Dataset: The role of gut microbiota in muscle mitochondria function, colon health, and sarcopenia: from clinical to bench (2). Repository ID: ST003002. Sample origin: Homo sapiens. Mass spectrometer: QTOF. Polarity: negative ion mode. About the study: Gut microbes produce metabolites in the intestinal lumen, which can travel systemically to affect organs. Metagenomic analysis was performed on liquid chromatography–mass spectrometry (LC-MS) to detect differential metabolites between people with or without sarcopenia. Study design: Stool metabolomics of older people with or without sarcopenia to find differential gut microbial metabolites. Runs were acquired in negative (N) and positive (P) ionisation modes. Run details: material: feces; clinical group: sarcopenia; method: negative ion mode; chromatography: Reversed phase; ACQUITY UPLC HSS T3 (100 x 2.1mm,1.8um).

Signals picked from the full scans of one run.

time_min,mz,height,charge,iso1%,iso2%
6.58,197.117,8.6e2,-,-,-
6.58,211.946,8.5e2,-,-,-
6.58,401.302,6.2e2,-,-,-
6.58,201.025,6.0e2,-,-,-
6.58,153.129,4.0e2,-,-,-
6.59,327.217,3.8e2,-,-,-
6.59,550.320,2.9e2,-,-,-
6.60,453.248,4.5e2,-,-,-
6.60,470.274,1.1e3,-,-,-
6.60,495.331,3.6e2,-,-,-
6.61,510.252,9.7e2,-,-,-
6.61,461.289,4.3e2,-,-,-
6.62,254.622,9.1e2,2,36,-
6.62,552.308,3.4e2,-,-,-
6.63,59.015,8.1e2,-,-,-
6.64,158.847,3.4e2,-,-,-
6.64,509.256,3.2e2,-,-,-
6.64,270.974,2.3e2,-,-,-
6.65,487.245,9.2e2,-,-,-
6.65,335.186,4.7e2,-,-,-
6.65,468.258,2.6e2,-,-,-
6.65,329.066,1.7e3,-,-,-
6.65,449.289,4.6e2,-,-,-
6.66,554.201,3.3e2,-,-,-
6.67,506.311,3.9e2,-,-,-
6.67,520.909,3.7e2,-,-,-
6.67,389.268,3.7e2,-,-,-
6.67,241.144,2.7e2,-,-,-
6.68,473.302,1.1e3,-,-,-
6.68,225.025,6.1e2,-,-,-
6.68,832.612,2.8e2,-,-,-
6.69,497.346,1.8e3,1,38,-
6.69,224.028,1.1e3,-,-,-
6.69,255.159,1.0e3,-,-,-
6.70,327.217,4.8e2,-,-,-
6.70,484.198,4.7e2,-,-,-
6.70,500.320,3.7e2,-,-,-
6.70,257.176,3.2e2,-,-,-
6.70,352.057,3.1e2,-,-,-
6.70,566.286,2.8e2,-,-,-
6.70,173.012,3.1e2,-,-,-
6.71,243.160,5.1e2,-,-,-
6.72,397.167,5.0e2,-,-,-
6.74,281.248,4.8e2,-,-,-
6.74,182.930,3.1e2,-,-,-
6.74,202.153,7.4e2,-,-,-
6.74,194.928,7.1e2,-,-,-
6.74,198.907,5.0e2,-,-,-
6.74,269.248,4.2e2,-,-,-
6.74,256.821,3.8e2,-,-,-
6.75,194.956,3.5e2,-,-,-
6.75,253.826,3.0e2,-,-,-
6.77,248.047,1.5e3,-,-,-
6.77,126.012,4.7e2,-,-,-
6.77,372.912,4.4e2,-,-,-
6.77,374.909,4.0e2,-,-,-
6.77,121.029,3.5e2,-,-,-
6.77,410.887,2.8e2,-,-,-
6.78,246.032,1.1e3,-,-,-
6.78,463.305,7.4e2,-,-,-
6.78,498.287,6.5e2,-,-,-
6.78,492.331,5.1e2,-,-,-
6.78,250.045,3.7e2,-,-,-
6.79,389.268,8.5e2,-,-,-
6.79,504.332,5.9e2,-,-,-
6.79,138.019,3.1e2,-,-,-
6.79,421.129,1.6e3,1,25,-
6.79,538.318,3.5e2,-,-,-
6.80,222.952,1.2e3,-,-,-
6.80,449.290,3.8e2,-,-,-
6.80,224.826,2.9e2,-,-,-
6.81,417.321,7.7e2,-,-,-
6.82,157.123,1.1e3,-,-,-
6.82,213.149,8.6e2,-,-,-
6.83,243.790,3.2e2,-,-,-
6.84,447.238,4.6e2,-,-,-
6.84,393.277,4.1e2,-,-,-
6.84,768.860,2.6e2,-,-,-
6.84,425.199,1.1e3,1,26,-
6.84,511.269,5.5e2,-,-,-
6.84,312.105,4.7e2,-,-,-
6.84,567.296,3.9e2,-,-,-
6.85,389.966,9.0e2,-,-,-
6.85,834.629,8.0e2,-,-,-
6.85,387.970,7.7e2,-,-,-
6.85,329.232,6.8e2,-,-,-
6.85,325.201,5.1e2,-,-,-
6.85,364.937,2.7e2,-,-,-
6.86,503.266,6.2e2,-,-,-
6.86,222.830,3.6e2,-,-,-
6.86,520.909,3.1e2,-,-,-
6.87,532.144,9.4e2,1,32,64
6.88,509.310,1.2e3,1,34,-
6.88,877.510,6.8e2,-,-,-
6.89,369.173,1.2e3,-,-,-
6.89,835.530,6.4e2,1,57,-
6.89,571.291,5.8e2,-,-,-
6.89,505.198,4.4e2,-,-,-
6.89,555.238,3.9e2,-,-,-
6.89,813.326,3.6e2,-,-,-
6.89,521.271,1.2e3,1,24,-
6.89,505.249,9.5e2,-,-,-
6.89,589.189,7.4e2,-,-,-
6.89,491.209,5.3e2,-,-,-
6.89,853.521,4.6e2,-,-,-
6.89,528.280,3.3e2,-,-,-
6.90,451.305,8.2e2,-,-,-
6.90,783.575,4.4e2,-,-,-
6.90,374.181,4.1e2,-,-,-
6.90,161.914,3.0e2,-,-,-
6.90,550.184,3.0e2,-,-,-
6.90,634.887,2.4e2,-,-,-
6.91,916.507,7.4e2,1,45,-
6.91,549.303,5.7e2,-,-,-
6.91,115.921,5.4e2,-,-,-
6.91,743.471,4.9e2,-,-,-
6.91,575.323,2.8e2,-,-,-
6.92,335.186,1.2e3,-,-,-
6.92,527.228,1.0e3,-,-,-
6.92,552.125,9.4e2,-,-,-
6.92,311.185,9.3e2,-,-,-
6.92,572.115,7.7e2,-,-,-
6.92,554.122,6.7e2,-,-,-
6.92,371.163,4.0e2,-,-,-
6.93,465.237,1.2e3,-,-,-
6.93,571.217,5.0e2,-,-,-
6.93,435.310,4.8e2,-,-,-
6.93,467.235,4.7e2,-,-,-
6.94,427.261,1.2e3,1,32,31
6.94,489.281,6.6e2,-,-,-
6.94,623.448,2.8e2,-,-,-
6.94,157.088,3.3e2,-,-,-
6.95,511.300,9.5e2,-,-,-
6.96,201.802,7.6e2,-,-,-
6.96,528.316,4.7e2,-,-,-
6.96,223.840,4.5e2,-,-,-
6.96,501.297,4.3e2,-,-,-
6.96,449.252,3.5e2,-,-,-
6.97,465.320,1.7e3,1,28,-
6.97,317.175,8.2e2,-,-,-
6.97,119.948,3.3e2,-,-,-
6.97,567.296,2.9e2,-,-,-
6.98,210.999,3.4e2,-,-,-
6.99,259.816,9.8e2,-,-,-
6.99,346.205,7.0e2,-,-,-
6.99,253.050,5.5e2,-,-,-
6.99,194.927,5.4e2,-,-,-
6.99,556.218,8.1e2,-,-,-
6.99,195.933,7.7e2,-,-,-
6.99,285.076,4.9e2,-,-,-
6.99,243.791,3.2e2,-,-,-
6.99,529.866,2.8e2,-,-,-
7.00,427.215,8.2e2,-,-,-
7.00,192.958,7.8e2,-,-,-
7.00,143.107,7.7e2,-,-,-
7.00,155.144,7.2e2,-,-,-
7.00,417.321,6.9e2,-,-,-
7.00,201.834,5.2e2,-,-,-
7.00,222.830,3.0e2,-,-,-
7.01,493.221,1.2e3,1,32,-
7.01,141.017,6.5e2,-,-,-
7.01,201.025,4.5e2,-,-,-
7.01,173.013,3.1e2,-,-,-
7.02,222.952,1.1e3,-,-,-
7.02,198.907,5.2e2,-,-,-
7.02,78.959,4.5e2,-,-,-
7.02,269.248,4.5e2,-,-,-
7.02,158.939,3.8e2,-,-,-
7.02,220.845,2.7e2,-,-,-
7.03,227.165,5.6e2,-,-,-
7.03,171.139,4.3e2,-,-,-
7.03,193.815,3.3e2,-,-,-
7.04,257.175,9.9e2,-,-,-
7.04,511.362,3.4e2,-,-,-
7.04,551.303,9.8e2,1,39,-
7.04,255.065,5.6e2,-,-,-
7.04,887.453,4.8e2,-,-,-
7.04,315.126,2.8e2,-,-,-
7.05,914.472,7.5e2,1,54,-
7.05,514.337,6.0e2,-,-,-
7.05,145.865,3.7e2,-,-,-
7.06,487.318,6.2e2,-,-,-
7.06,884.516,5.7e2,-,-,-
7.07,410.230,4.1e2,-,-,-
7.07,364.937,2.4e2,-,-,-
7.08,843.632,6.3e2,1,64,-
7.08,573.194,6.3e2,-,-,-
7.08,515.302,5.4e2,-,-,-
7.08,489.263,4.5e2,-,-,-
7.08,509.309,3.6e2,-,-,-
7.08,821.537,3.1e2,-,-,-
7.09,556.120,8.9e2,1,35,-
7.09,539.244,5.5e2,-,-,-
7.09,134.868,4.5e2,-,-,-
7.09,885.520,3.3e2,-,-,-
7.09,437.290,2.4e2,-,-,-
7.09,115.921,7.7e2,-,-,-
7.09,161.914,4.1e2,-,-,-
7.09,132.901,2.8e2,-,-,-
7.10,511.234,1.2e3,1,24,-
7.10,555.222,7.1e2,-,-,-
7.10,607.456,6.6e2,-,-,-
7.10,176.837,4.2e2,-,-,-
7.10,485.220,2.9e2,-,-,-
7.11,487.271,1.2e3,-,-,-
7.11,832.613,5.1e2,-,-,-
7.12,473.287,8.6e2,-,-,-
7.12,477.322,4.5e2,-,-,-
7.12,193.816,3.7e2,-,-,-
7.12,222.830,2.9e2,-,-,-
7.13,327.217,9.9e2,-,-,-
7.13,549.274,3.8e2,-,-,-
7.13,491.300,3.3e2,-,-,-
7.13,528.202,3.2e2,-,-,-
7.13,499.916,3.0e2,-,-,-
7.15,448.304,5.5e2,-,-,-
7.15,504.031,3.7e2,-,-,-
7.16,170.028,1.4e3,-,-,-
7.16,223.840,3.8e2,-,-,-
7.17,210.949,9.3e2,-,-,-
7.17,259.816,9.1e2,-,-,-
7.17,211.946,8.4e2,-,-,-
7.17,200.905,2.7e2,-,-,-
7.18,293.175,1.7e3,-,-,-
7.18,221.843,1.7e3,-,-,-
7.18,194.928,5.4e2,-,-,-
7.18,243.790,3.5e2,-,-,-
7.19,487.340,5.2e2,-,-,-
7.19,157.123,1.7e3,-,-,-
7.19,493.316,9.3e2,-,-,-
7.19,496.290,7.3e2,1,42,-
7.19,469.270,4.9e2,-,-,-
7.19,433.294,4.3e2,-,-,-
7.20,511.272,3.1e2,-,-,-
7.21,195.933,6.9e2,-,-,-
7.21,511.363,5.2e2,-,-,-
7.21,201.834,4.3e2,-,-,-
7.21,209.155,4.1e2,-,-,-
7.21,513.288,4.1e2,-,-,-
7.21,195.769,3.4e2,-,-,-
7.21,173.013,3.3e2,-,-,-
7.21,194.956,3.3e2,-,-,-
7.21,634.888,3.0e2,-,-,-
7.24,550.110,1.3e3,-,-,-
7.24,427.249,9.5e2,-,-,-
7.24,471.271,8.6e2,-,-,-
7.24,449.290,6.8e2,-,-,-
7.24,447.227,5.8e2,-,-,-
7.24,571.179,4.7e2,-,-,-
7.24,537.229,4.1e2,-,-,-
7.25,552.107,1.0e3,1,36,44
7.25,474.246,9.5e2,-,-,-
7.25,554.345,7.5e2,-,-,-
7.25,550.231,3.7e2,-,-,-
7.25,509.219,3.4e2,-,-,-
7.26,485.256,7.4e2,-,-,-
7.27,393.278,3.4e2,-,-,-
7.28,469.227,3.4e2,-,-,-
7.28,197.962,3.0e2,-,-,-
7.28,417.321,5.8e2,-,-,-
7.28,529.868,3.0e2,-,-,-
7.29,311.223,4.9e2,-,-,-
7.30,225.926,1.7e3,-,-,-
7.30,211.000,4.0e2,-,-,-
7.30,364.938,3.9e2,-,-,-
7.30,634.888,3.1e2,-,-,-
7.31,413.163,4.3e2,-,-,-
7.31,101.002,3.4e2,-,-,-
7.31,465.301,3.1e2,-,-,-
7.33,192.958,7.4e2,-,-,-
7.33,467.138,7.2e2,-,-,-
7.33,269.248,6.7e2,-,-,-
7.33,198.907,5.5e2,-,-,-
7.33,270.974,3.3e2,-,-,-
7.34,413.199,3.8e2,-,-,-
7.35,554.344,1.7e3,1,35,-
7.35,213.150,1.7e3,-,-,-
7.35,199.902,4.6e2,-,-,-
7.36,283.061,1.4e3,-,-,-
7.36,313.238,1.0e3,-,-,-
7.37,816.617,7.3e2,1,67,-
7.37,461.289,4.7e2,-,-,-
7.37,223.840,3.1e2,-,-,-
7.38,538.351,7.1e2,-,-,-
7.38,789.599,5.5e2,-,-,-
7.38,485.255,4.1e2,-,-,-
7.38,983.990,3.9e2,-,-,-
7.38,449.290,1.7e3,1,28,-
7.38,550.109,7.9e2,-,-,-
7.38,552.107,7.3e2,-,-,-
7.38,779.543,7.1e2,1,44,-
7.38,471.269,6.9e2,-,-,-
7.38,452.264,5.8e2,-,-,-
7.38,447.227,4.0e2,-,-,-
7.38,537.228,3.4e2,-,-,-
7.39,474.245,5.6e2,-,-,-
7.40,554.327,5.0e2,-,-,-
7.41,465.319,1.4e3,1,21,-
7.41,449.253,4.5e2,-,-,-
7.41,408.183,4.2e2,-,-,-
7.42,551.303,8.6e2,1,38,-
7.42,447.310,3.9e2,-,-,-
7.42,78.959,3.9e2,-,-,-
7.42,499.916,3.4e2,-,-,-
7.43,197.962,4.1e2,-,-,-
7.46,454.280,9.4e2,-,-,-
7.46,473.286,7.7e2,-,-,-
7.47,552.123,9.4e2,-,-,-
7.47,487.270,5.4e2,-,-,-
7.48,395.189,8.5e2,-,-,-
7.48,556.220,3.4e2,-,-,-
7.48,97.932,2.9e2,-,-,-
7.48,634.889,2.6e2,-,-,-
7.49,141.867,3.1e2,-,-,-
7.50,554.322,6.6e2,-,-,-
7.50,803.540,5.4e2,1,52,-
7.50,197.963,3.7e2,-,-,-
7.50,547.257,2.7e2,-,-,-
7.50,279.767,2.7e2,-,-,-
7.51,447.227,1.2e3,1,27,-
7.51,550.110,1.1e3,-,-,-
7.51,552.111,9.0e2,-,-,-
7.51,801.526,8.5e2,1,54,-
7.51,571.178,6.8e2,-,-,-
7.51,485.256,6.2e2,-,-,-
7.51,178.834,4.6e2,-,-,-
7.51,553.205,4.3e2,-,-,-
7.51,132.900,3.7e2,-,-,-
7.51,550.232,3.1e2,-,-,-
7.52,509.218,6.4e2,-,-,-
7.52,243.790,5.3e2,-,-,-
7.52,191.858,2.9e2,-,-,-
7.54,476.261,1.3e3,-,-,-
7.54,137.892,3.5e2,-,-,-
7.54,805.556,3.4e2,-,-,-
7.54,515.302,2.9e2,-,-,-
7.55,552.123,1.1e3,1,28,101
7.55,454.280,7.7e2,-,-,-
7.55,573.190,4.4e2,-,-,-
7.55,516.149,3.6e2,-,-,-
7.55,511.234,3.5e2,-,-,-
7.55,428.183,3.3e2,-,-,-
7.57,513.286,8.8e2,-,-,-
7.57,211.134,3.2e2,-,-,-
7.58,410.220,9.9e2,-,-,-
7.58,437.340,8.4e2,-,-,-
7.58,488.236,6.4e2,-,-,-
7.58,499.328,5.7e2,-,-,-
7.58,434.264,5.5e2,-,-,-
7.58,101.002,3.2e2,-,-,-
7.58,436.336,1.4e3,-,-,-
7.58,374.244,1.1e3,1,22,-
7.58,412.217,3.7e2,-,-,-
7.59,239.129,1.5e3,-,-,-
7.59,195.139,6.0e2,-,-,-
7.59,511.271,4.5e2,-,-,-
7.60,768.861,3.2e2,-,-,-
7.60,499.916,3.1e2,-,-,-
7.61,211.946,1.0e3,-,-,-
7.61,407.279,4.0e2,-,-,-
7.61,770.859,2.5e2,-,-,-
7.62,710.410,3.9e2,-,-,-
7.63,525.251,4.1e2,-,-,-
7.63,194.956,2.6e2,-,-,-
7.63,227.201,4.6e2,-,-,-
7.63,316.134,3.2e2,-,-,-
7.63,97.931,2.6e2,-,-,-
7.64,449.290,1.8e3,1,26,-
7.64,509.221,5.0e2,-,-,-
7.64,194.928,4.7e2,-,-,-
7.65,779.543,9.5e2,1,62,-
7.65,471.271,5.4e2,-,-,-
7.65,474.246,4.9e2,-,-,-
7.65,485.256,4.9e2,-,-,-
7.65,413.163,3.8e2,-,-,-
7.65,571.179,3.6e2,-,-,-
7.65,364.938,2.8e2,-,-,-
7.66,447.228,5.6e2,-,-,-
7.66,550.109,4.6e2,-,-,-
7.66,552.107,3.3e2,-,-,-
7.66,345.242,2.3e2,-,-,-
7.67,169.159,6.8e2,-,-,-
7.67,145.865,4.5e2,-,-,-
7.67,173.013,3.1e2,-,-,-
7.68,739.424,5.6e2,-,-,-
7.68,775.401,3.7e2,-,-,-
7.68,802.420,3.3e2,-,-,-
7.68,634.888,3.0e2,-,-,-
7.68,223.170,7.7e2,-,-,-
7.68,425.199,4.3e2,-,-,-
7.70,146.966,1.3e3,-,-,-
7.72,538.373,8.2e2,-,-,-
7.73,449.172,1.4e3,1,28,34
7.73,363.217,4.6e2,-,-,-
7.73,270.974,3.8e2,-,-,-
7.73,59.015,1.2e3,-,-,-
7.73,647.414,6.6e2,-,-,-
7.73,428.181,2.2e2,-,-,-
7.74,313.237,1.8e3,1,30,-
7.74,437.341,1.5e3,-,-,-
